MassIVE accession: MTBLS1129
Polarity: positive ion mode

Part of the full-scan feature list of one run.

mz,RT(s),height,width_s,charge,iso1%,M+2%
781.540,162,5.4e3,2,-,-,-
763.973,162,5.4e3,2,-,-,-
645.298,162,5.1e3,2,-,-,-
330.202,162,5.1e3,2,-,-,-
972.923,162,4.9e3,2,-,-,-
645.130,162,4.8e3,2,3,77,-
688.534,162,4.8e3,2,-,-,-
873.928,162,4.7e3,2,-,-,-
770.560,162,4.6e3,2,-,-,-
769.561,162,4.5e3,2,-,-,-
766.160,162,3.3e4,2,1,54,-
638.972,162,1.9e4,2,-,-,-
774.153,162,1.8e4,2,-,-,-
638.806,162,1.8e4,2,3,65,-
773.952,162,1.8e4,2,-,-,-
639.137,162,1.4e4,3,-,-,-
763.163,162,1.4e4,2,1,28,-
763.563,162,1.4e4,2,-,-,-
630.302,162,1.2e4,2,-,-,-
787.870,162,1.1e4,2,-,-,-
774.554,162,8.9e3,2,-,-,-
873.175,162,8.1e3,2,-,-,-
328.903,162,7.2e3,3,-,-,-
963.444,162,7.2e3,2,2,59,-
963.699,162,6.2e3,2,-,-,-
963.185,162,6.0e3,2,-,-,-
438.529,162,5.8e3,2,-,-,-
967.935,162,5.8e3,2,2,59,-
771.356,162,5.5e3,2,-,-,-
872.915,162,5.1e3,2,-,-,-
973.186,162,4.7e3,2,-,-,-
966.928,162,4.5e3,2,-,-,-
656.281,162,4.3e3,2,-,-,-
755.371,163,1.0e4,3,-,-,-
873.422,163,9.9e3,3,-,-,-
755.566,163,8.4e3,3,-,-,-
755.169,163,5.6e3,2,-,-,-
755.770,163,5.5e3,2,-,-,-
640.825,163,5.1e3,3,2,60,-
583.904,163,5.0e3,2,-,-,-
465.926,163,7.1e3,2,-,-,-
749.369,163,7.0e3,2,2,53,-
698.375,163,6.7e3,2,-,-,-
583.704,163,5.8e3,2,-,-,-
749.623,163,4.8e3,2,-,-,-
511.756,163,2.4e4,2,-,-,-
511.507,163,2.1e4,2,2,59,-
573.306,163,1.4e4,2,2,55,-
681.675,163,1.3e4,3,3,112,-
516.308,163,8.0e3,2,2,45,-
512.259,163,6.4e3,2,-,-,-
466.254,163,4.8e3,3,-,-,-
578.809,164,1.2e4,2,-,-,-
517.263,164,7.1e3,3,-,-,-
504.585,164,4.7e3,3,-,-,-
579.802,164,4.4e3,2,-,-,-
394.875,164,1.2e4,2,-,-,-
622.800,164,1.1e4,2,1,30,-
231.907,164,6.6e3,3,-,-,-
737.389,164,6.5e3,2,2,80,-
236.999,164,5.3e3,4,-,-,-
591.808,164,5.2e3,3,-,-,-
413.886,164,3.8e4,2,3,61,-
491.929,164,1.6e4,2,3,74,-
620.321,164,1.5e4,2,2,53,-
362.148,164,1.5e4,1,-,-,-
478.487,164,1.4e4,2,2,31,-
426.531,164,9.1e3,2,-,-,-
447.566,165,1.7e4,2,3,78,-
400.583,165,1.3e4,2,3,59,-
478.236,165,1.2e4,2,2,67,-
506.269,165,8.0e3,4,2,69,-
272.933,165,7.5e3,3,-,-,-
670.844,165,5.4e3,2,2,94,-
637.311,165,5.3e3,2,-,-,-
574.659,165,4.4e3,2,-,-,-
538.533,165,3.0e4,2,2,83,-
431.234,165,1.3e4,2,-,-,-
600.385,165,1.1e4,2,-,-,-
718.035,165,7.9e3,1,-,-,-
548.282,165,6.1e3,5,-,-,-
218.148,165,5.9e3,4,-,-,-
437.235,165,3.6e4,2,1,15,-
432.278,165,3.3e4,2,1,19,-
599.389,165,2.8e4,2,-,-,-
300.196,165,1.3e4,2,2,32,-
415.252,165,1.2e4,2,-,-,-
263.138,165,5.9e3,2,-,-,-
126.990,165,5.0e3,7,-,-,-
239.966,166,7.6e3,36,-,-,-
384.873,166,7.5e3,2,-,-,-
788.885,166,7.3e3,2,2,74,-
360.230,166,7.2e3,2,-,-,-
576.801,166,4.9e3,2,-,-,-
343.128,166,8.8e3,2,-,-,-
356.683,166,8.4e3,2,-,-,-
416.197,166,5.6e3,2,-,-,-
525.864,166,5.1e3,2,-,-,-
398.235,166,4.9e3,2,-,-,-
495.765,166,4.7e3,2,-,-,-
